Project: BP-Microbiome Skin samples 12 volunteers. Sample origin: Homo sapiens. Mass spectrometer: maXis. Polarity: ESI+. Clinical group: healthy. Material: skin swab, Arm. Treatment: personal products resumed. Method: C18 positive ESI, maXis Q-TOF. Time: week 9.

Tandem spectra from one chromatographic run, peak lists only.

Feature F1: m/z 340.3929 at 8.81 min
mass: 340.3946, 338.0967, 307.7681, 296.2915, 294.8902, 284.3320, 256.8681, 237.2245, 216.9221, 208.9048, 186.1002, 184.8842, 182.8896, 177.1789, 177.0890, 135.1143, 105.0682, 99.1152
height: 100.0, 6.5, 16.5, 8.2, 12.8, 8.5, 11.1, 11.6, 13.1, 11.4, 1.7, 12.2, 11.1, 1.7, 15.1, 18.5, 13.6, 17.9

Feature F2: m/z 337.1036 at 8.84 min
mass: 337.1071, 312.8841, 277.9187, 269.0199, 265.2509, 224.8694, 208.2671, 170.9654, 137.1320, 121.1058, 107.9650
height: 100.0, 27.8, 29.0, 3.5, 18.3, 3.5, 3.5, 32.0, 39.6, 32.0, 36.1

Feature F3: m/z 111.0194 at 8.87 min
mass: 100.0156, 98.0098
height: 77.1, 100.0

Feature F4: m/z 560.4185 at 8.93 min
mass: 557.4285, 549.8936, 542.4092, 523.3881, 514.9315, 514.2821, 433.2758, 412.7803, 372.2468, 350.7166, 344.7742, 330.8177, 289.2332, 283.2264, 279.1993, 270.9568, 264.2383, 255.2422, 251.1836, 243.9583, 234.1721, 233.1729, 197.1420, 193.0878, 175.1310, 174.1355, 173.1499, 158.9918, 143.0993, 132.9507, 131.0755, 117.0909, 116.0813, 115.1107, 115.0734, 115.0149
height: 50.2, 29.6, 23.1, 27.6, 25.6, 25.6, 28.6, 23.1, 35.2, 25.6, 23.6, 28.6, 27.6, 28.6, 28.1, 28.6, 27.6, 22.6, 25.1, 27.1, 26.1, 72.4, 31.7, 25.1, 45.2, 30.7, 82.4, 30.2, 33.7, 28.6, 23.6, 100.0, 44.2, 97.0, 27.6, 23.1

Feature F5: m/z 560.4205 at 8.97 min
mass: 558.3550, 558.0919, 539.8018, 519.3217, 454.3488, 443.3104, 425.3246, 411.7677, 407.3044, 403.1803, 383.3326, 380.2484, 375.8190, 301.2291, 291.2193, 277.1374, 275.2081, 268.9288, 266.2492, 264.2710, 233.1705, 232.1840, 231.1956, 231.1583, 226.9522, 207.1184, 201.1652, 181.1997, 176.0138, 175.1662, 175.1336, 173.1554, 117.0906, 115.1115, 115.0743, 89.0568
height: 23.4, 21.2, 18.7, 19.0, 20.1, 17.9, 29.3, 22.3, 21.6, 23.1, 19.4, 19.8, 18.3, 26.4, 23.4, 24.5, 17.6, 17.2, 23.4, 23.1, 33.0, 22.7, 24.2, 21.2, 17.6, 20.5, 19.8, 26.4, 17.2, 24.5, 90.1, 28.9, 100.0, 87.5, 21.6, 18.3

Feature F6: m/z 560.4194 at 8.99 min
mass: 558.5099, 558.3877, 557.4375, 557.4017, 522.4795, 411.3321, 387.2855, 359.2152, 337.2453, 317.2244, 299.2449, 290.7263, 261.2226, 234.1875, 231.1915, 226.9478, 225.2512, 200.8636, 181.9980, 175.1306, 173.1531, 158.9619, 157.1225, 155.1526, 149.0942, 135.0981, 131.1075, 118.0948, 117.0910, 115.1103, 115.0726, 113.1338, 103.0746, 101.0542, 97.1027, 91.8893
height: 31.8, 55.0, 68.2, 43.0, 33.8, 34.4, 39.7, 55.0, 41.7, 37.7, 35.8, 52.3, 32.4, 39.1, 40.4, 35.1, 38.4, 31.8, 35.8, 43.7, 100.0, 34.4, 40.4, 33.8, 37.1, 35.1, 38.4, 51.7, 61.6, 72.9, 40.4, 32.4, 41.1, 39.7, 43.0, 37.7

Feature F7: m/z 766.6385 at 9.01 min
mass: 766.6356, 764.5870, 763.5798, 763.5265, 703.5751, 695.3732, 653.9407, 644.8625, 630.4654, 589.7787, 585.7496, 572.8169, 524.3170, 499.3799, 374.2905, 361.1545, 344.2986, 309.2449, 299.2553, 284.2621, 283.2648, 259.1479, 256.2337, 255.2301, 227.1971, 226.9484, 200.1233, 191.1070, 190.9010, 186.8955, 117.0967, 115.1174, 115.0748, 103.0746, 101.0696, 97.0988
height: 41.1, 14.6, 9.7, 12.9, 8.4, 8.4, 8.6, 10.5, 9.9, 10.7, 10.2, 8.8, 11.5, 11.5, 8.9, 9.9, 10.5, 8.6, 8.6, 9.7, 14.2, 8.6, 22.9, 100.0, 9.9, 8.8, 10.0, 9.1, 9.6, 9.9, 10.4, 9.2, 13.7, 10.5, 21.2, 8.3

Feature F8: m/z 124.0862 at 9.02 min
mass: 124.0870, 124.0406, 123.9666, 123.0970
height: 100.0, 17.7, 14.6, 16.1

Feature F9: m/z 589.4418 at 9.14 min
mass: 587.4931, 587.4150, 586.9185, 549.3681, 503.3107, 466.2270, 455.7656, 357.2402, 353.7955, 351.2574, 348.7953, 347.2821, 308.7206, 296.1035, 291.2116, 286.9831, 283.3207, 282.8176, 282.2008, 264.1516, 262.7126, 259.1866, 237.2062, 233.1744, 228.1609, 205.1122, 202.8635, 175.1331, 173.1541, 159.1350, 155.1776, 151.0451, 118.0980, 117.0892, 115.1111, 107.0829
height: 26.9, 50.3, 37.1, 26.2, 20.6, 18.9, 21.7, 19.9, 21.3, 25.5, 24.1, 19.9, 23.8, 22.0, 22.0, 25.9, 24.1, 18.5, 18.2, 26.2, 21.0, 23.1, 19.2, 33.6, 20.3, 21.0, 21.3, 100.0, 62.3, 20.6, 24.5, 25.9, 20.6, 72.7, 53.5, 19.2

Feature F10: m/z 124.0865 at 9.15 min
mass: 124.0856, 107.0583
height: 100.0, 12.8

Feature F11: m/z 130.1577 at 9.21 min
mass: 130.1583, 111.0180, 108.5150, 99.5104, 90.5025, 88.4257
height: 100.0, 35.5, 19.2, 40.1, 20.1, 9.3

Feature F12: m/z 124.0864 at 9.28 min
mass: 124.0866, 107.0602
height: 100.0, 13.8

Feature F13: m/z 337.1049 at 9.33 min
mass: 337.1025, 335.1971, 320.2913, 319.2888, 307.1338, 306.9910, 303.8018, 300.7947, 258.2081, 200.9568, 199.1320, 190.9039
height: 100.0, 22.9, 29.4, 20.0, 31.8, 31.8, 5.3, 31.8, 20.0, 26.5, 41.8, 36.5

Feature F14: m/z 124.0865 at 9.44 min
mass: 124.0864, 120.0930
height: 100.0, 17.0

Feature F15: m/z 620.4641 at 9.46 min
mass: 618.5577, 617.4814, 540.9158, 443.1851, 417.7924, 414.8192, 344.2361, 328.7570, 327.7649, 310.2738, 309.2745, 309.2206, 284.9223, 282.2442, 282.0972, 281.2165, 271.2060, 262.2101, 255.2426, 248.1497, 241.1962, 233.1754, 216.9543, 199.1671, 177.1075, 175.1307, 173.1513, 152.0018, 140.0764, 133.0885, 118.0927, 117.0912, 116.1115, 115.1121, 99.0795, 88.9781
height: 44.4, 29.0, 29.5, 32.4, 28.5, 29.5, 29.5, 35.7, 55.6, 39.6, 67.1, 27.1, 34.3, 27.1, 30.0, 30.0, 30.4, 30.9, 40.1, 28.5, 38.2, 51.2, 27.5, 68.6, 35.7, 28.5, 48.3, 33.8, 29.0, 27.5, 28.0, 63.8, 29.0, 100.0, 29.0, 29.5

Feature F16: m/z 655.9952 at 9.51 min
mass: 655.9871, 653.5317, 407.3017, 372.2583, 352.2484, 330.2251, 318.2872, 302.2088, 298.7388, 291.2076, 290.2551, 289.2396, 281.2460, 273.1931, 272.2075, 271.1499, 269.7174, 243.1712, 241.1980, 234.1714, 233.1750, 232.1837, 231.1949, 216.9246, 214.1956, 214.1528, 185.1338, 185.0681, 175.1275, 173.1515, 133.0872, 127.0689, 117.0891, 115.1114, 102.0979, 101.0970
height: 16.8, 14.0, 15.5, 13.8, 12.9, 16.2, 12.0, 13.6, 14.6, 13.5, 16.1, 17.7, 11.8, 13.6, 14.6, 12.4, 20.5, 21.0, 13.1, 23.4, 23.1, 16.4, 19.0, 11.8, 12.0, 14.8, 26.0, 13.3, 17.3, 100.0, 25.5, 12.2, 44.5, 46.7, 12.2, 21.4

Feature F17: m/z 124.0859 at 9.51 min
mass: 124.0858, 97.0771
height: 100.0, 1.3

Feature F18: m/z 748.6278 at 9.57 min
mass: 748.6251, 702.9533, 669.9625, 669.4653, 667.4957, 666.9762, 664.4960, 657.4941, 633.9446, 608.5322, 564.4077, 559.3656, 435.9620, 410.2606, 380.2447, 349.2685, 310.2842, 309.2835, 298.7432, 284.8216, 283.1667, 282.2552, 281.3066, 281.2480, 281.0031, 267.2819, 226.9492, 223.8899, 214.1378, 195.1294, 191.2005, 185.1332, 175.1657, 173.1550, 158.9620, 133.0931
height: 100.0, 13.0, 16.6, 46.8, 10.6, 18.3, 10.6, 11.0, 10.4, 11.6, 18.8, 10.4, 11.3, 10.6, 12.0, 11.8, 12.0, 10.1, 11.6, 10.1, 16.3, 14.9, 10.8, 89.2, 15.4, 10.3, 10.4, 11.1, 11.0, 12.5, 11.0, 16.3, 11.3, 10.3, 11.6, 10.8

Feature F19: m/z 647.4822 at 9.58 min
mass: 645.5267, 645.4627, 644.9738, 644.8325, 644.4830, 630.6504, 613.9385, 611.4191, 572.3605, 505.0513, 483.3552, 452.8586, 423.8359, 410.8537, 408.2939, 337.2896, 311.3111, 297.2744, 291.2182, 281.2531, 269.7217, 269.2503, 264.2646, 243.1707, 233.1773, 231.1866, 225.1803, 184.8899, 180.9831, 173.1519, 164.9194, 158.9570, 117.0888, 115.1105, 113.1318, 81.0292
height: 29.2, 34.4, 26.9, 26.4, 26.9, 27.4, 26.0, 26.0, 28.3, 34.4, 32.5, 27.4, 26.9, 35.8, 26.0, 32.1, 29.7, 29.2, 41.0, 31.6, 26.9, 27.8, 29.2, 34.4, 30.7, 27.8, 46.2, 28.3, 26.4, 100.0, 35.8, 26.9, 28.8, 54.7, 33.0, 31.1

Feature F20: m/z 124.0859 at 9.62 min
mass: 124.0864, 83.0604
height: 100.0, 8.5

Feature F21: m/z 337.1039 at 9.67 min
mass: 337.1007, 319.2812, 294.1598, 288.8481, 274.1700, 269.0004, 268.8472, 226.9460, 222.0789, 213.0655, 190.8981, 189.0158, 168.0305, 132.9858
height: 100.0, 19.1, 5.4, 24.0, 8.8, 22.5, 9.8, 24.0, 15.2, 8.3, 24.5, 16.7, 29.4, 27.4

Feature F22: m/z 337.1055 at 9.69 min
mass: 337.1060, 335.2587, 335.0985, 297.1783, 296.0417, 267.0966, 255.1313, 226.9492, 223.0251, 218.9293, 207.1098, 200.9735, 184.8817, 158.9619, 151.0963, 133.1618, 132.9898, 107.9651
height: 100.0, 25.4, 16.7, 21.7, 29.7, 31.9, 39.8, 40.6, 50.0, 21.0, 31.9, 32.6, 17.4, 27.5, 79.7, 4.3, 37.0, 33.3

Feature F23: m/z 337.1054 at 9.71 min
mass: 337.1070, 335.2119, 319.2818, 237.2216, 90.9770
height: 100.0, 22.1, 28.7, 14.0, 23.5

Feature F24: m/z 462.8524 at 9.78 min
mass: 447.4049, 421.3470, 420.1970, 418.8737, 416.7241, 393.0381, 387.1173, 366.8055, 351.8646, 343.6791, 335.1094, 309.1540, 302.8286, 296.9967, 296.8700, 295.8775, 295.0915, 280.9930, 269.7216, 266.1908, 265.8828, 265.1960, 262.8606, 252.8660, 229.0443, 226.9504, 184.8871, 177.1153, 168.0383, 158.9920, 158.9636, 150.8886, 124.0862, 113.1317, 90.9754, 82.9861
height: 27.5, 30.0, 35.6, 20.0, 16.2, 29.4, 26.2, 35.0, 30.0, 16.2, 11.9, 38.7, 30.6, 21.3, 30.6, 28.1, 21.9, 33.7, 31.2, 6.2, 43.8, 11.9, 30.6, 29.4, 6.9, 100.0, 32.5, 36.3, 33.7, 45.6, 70.6, 6.9, 35.0, 19.4, 21.9, 34.4

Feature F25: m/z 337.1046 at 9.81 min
mass: 337.1052, 319.2812, 295.1391, 281.8799, 276.1552, 242.8388, 213.1380, 190.9036, 173.0853
height: 100.0, 42.2, 31.2, 43.0, 56.2, 32.8, 60.9, 33.6, 53.9

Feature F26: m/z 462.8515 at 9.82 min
mass: 461.2864, 447.3925, 443.1808, 441.8091, 421.3634, 416.2577, 395.8138, 394.8888, 387.1174, 358.2687, 357.7850, 344.8116, 327.8811, 326.8744, 298.8806, 296.8427, 273.9991, 272.2054, 268.8767, 252.8724, 250.9383, 232.2053, 231.1976, 226.9509, 215.9335, 210.8833, 200.9566, 184.8926, 183.2070, 182.8896, 158.9632, 133.0823, 127.1408, 117.0881, 90.9728
height: 30.3, 17.1, 32.9, 28.3, 17.1, 25.7, 17.1, 35.5, 32.2, 52.0, 30.3, 24.3, 25.7, 42.1, 21.1, 28.3, 3.9, 40.1, 36.2, 29.6, 32.2, 54.0, 25.7, 100.0, 18.4, 3.9, 30.9, 17.8, 31.6, 26.3, 58.5, 21.7, 7.2, 29.0, 39.5

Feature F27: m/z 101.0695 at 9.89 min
mass: 101.0705
height: 100.0

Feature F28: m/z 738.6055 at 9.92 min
mass: 738.6020, 736.7711, 736.6152, 735.5632, 731.7829, 624.7723, 574.1636, 533.0376, 510.7493, 488.8711, 439.3342, 438.7802, 432.8332, 425.2976, 389.0437, 388.7693, 366.8508, 364.9267, 310.8899, 283.2666, 270.2425, 269.2455, 268.2672, 264.9336, 255.2287, 228.2055, 227.1987, 226.9516, 226.8830, 199.1737, 189.1497, 184.8896, 177.1152, 173.1218, 158.9617, 108.0849
height: 100.0, 56.7, 49.6, 31.7, 23.3, 25.8, 25.8, 22.5, 27.1, 24.2, 25.4, 31.2, 22.9, 23.8, 24.2, 23.8, 21.7, 26.7, 23.8, 25.4, 27.1, 35.8, 27.5, 24.2, 22.9, 47.1, 62.1, 53.8, 27.5, 27.5, 22.5, 30.8, 28.8, 22.5, 23.8, 24.6

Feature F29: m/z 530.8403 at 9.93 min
mass: 529.2853, 528.5995, 505.3231, 493.4177, 484.8138, 482.7587, 462.8626, 418.7838, 415.7746, 414.7700, 404.9181, 403.2677, 396.8897, 394.8931, 366.3903, 354.8239, 352.8345, 347.7855, 324.9504, 297.2740, 277.8590, 258.8949, 258.8246, 255.2263, 228.9569, 227.9953, 227.9473, 227.1976, 226.9524, 200.9507, 191.0271, 184.8977, 175.0312, 158.9649, 121.0773, 90.9768
height: 35.6, 34.0, 28.7, 21.8, 10.1, 28.7, 14.4, 19.7, 26.1, 15.4, 11.2, 17.0, 25.0, 26.1, 5.3, 13.3, 16.5, 19.7, 25.5, 16.0, 22.9, 23.4, 20.2, 29.8, 25.5, 36.2, 26.1, 36.2, 100.0, 20.7, 5.3, 29.8, 32.4, 54.8, 26.6, 56.9

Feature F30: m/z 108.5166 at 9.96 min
mass: 107.0141, 106.0144, 102.9212, 101.0101, 100.0096, 99.0161, 98.0964, 98.0688, 98.0118, 97.0419, 97.0067, 95.0295, 90.9478, 86.0066, 74.9987
height: 97.5, 99.2, 49.1, 56.8, 42.4, 38.1, 17.8, 11.9, 100.0, 55.1, 36.5, 52.5, 61.0, 72.0, 58.5

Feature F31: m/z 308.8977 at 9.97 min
mass: 308.8989, 306.9905, 306.9069, 304.0612, 298.0869, 290.9533, 290.8991, 286.9220, 286.8883, 285.8858, 283.8961, 280.8861, 276.8801, 276.8711, 272.1100, 270.9176, 268.9254, 266.9242, 259.8587, 256.9252, 250.9349, 250.9002, 250.8341, 236.8905, 229.8723, 222.9893, 219.8743, 207.0181, 200.8550, 198.8736, 196.8547, 191.0904, 186.9253, 150.9545, 126.9659, 90.9730
height: 100.0, 40.5, 53.5, 46.6, 51.7, 54.3, 54.3, 50.0, 37.1, 56.9, 43.1, 34.5, 56.1, 28.4, 49.1, 48.3, 37.9, 41.4, 28.4, 42.2, 42.2, 36.2, 44.8, 55.2, 36.2, 55.2, 79.3, 33.6, 42.2, 60.4, 47.4, 35.4, 37.1, 42.2, 40.5, 34.5

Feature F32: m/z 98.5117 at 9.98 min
mass: 97.0089, 96.0360, 96.0082, 91.0249, 90.0025, 88.0221, 88.0031, 87.0037, 86.0527, 79.0168, 77.9973
height: 12.7, 3.5, 38.6, 3.5, 2.9, 51.4, 11.8, 100.0, 3.1, 16.6, 4.1

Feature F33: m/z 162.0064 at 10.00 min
mass: 162.0080, 159.9743, 154.9645, 151.9791, 149.9548, 148.9650, 146.9899, 146.9610, 144.9819, 143.9938, 143.9583, 142.9615, 141.9538, 140.9506, 139.9634, 137.9631, 135.9660, 133.9736, 132.9633, 131.9670, 130.9481, 127.9783, 125.9860, 117.9573, 116.9741, 115.9667, 114.9545, 114.1362, 113.9608, 113.8857, 108.9589, 102.9687, 98.9746, 84.9728, 84.9581, 77.0528
height: 64.6, 20.9, 17.7, 21.6, 17.4, 24.1, 18.4, 22.0, 18.4, 86.2, 31.6, 18.1, 19.9, 16.7, 18.1, 16.7, 15.2, 18.4, 15.6, 22.3, 19.5, 20.9, 100.0, 48.6, 21.3, 23.0, 23.0, 17.0, 16.3, 18.1, 26.2, 21.3, 20.2, 22.0, 73.0, 20.2
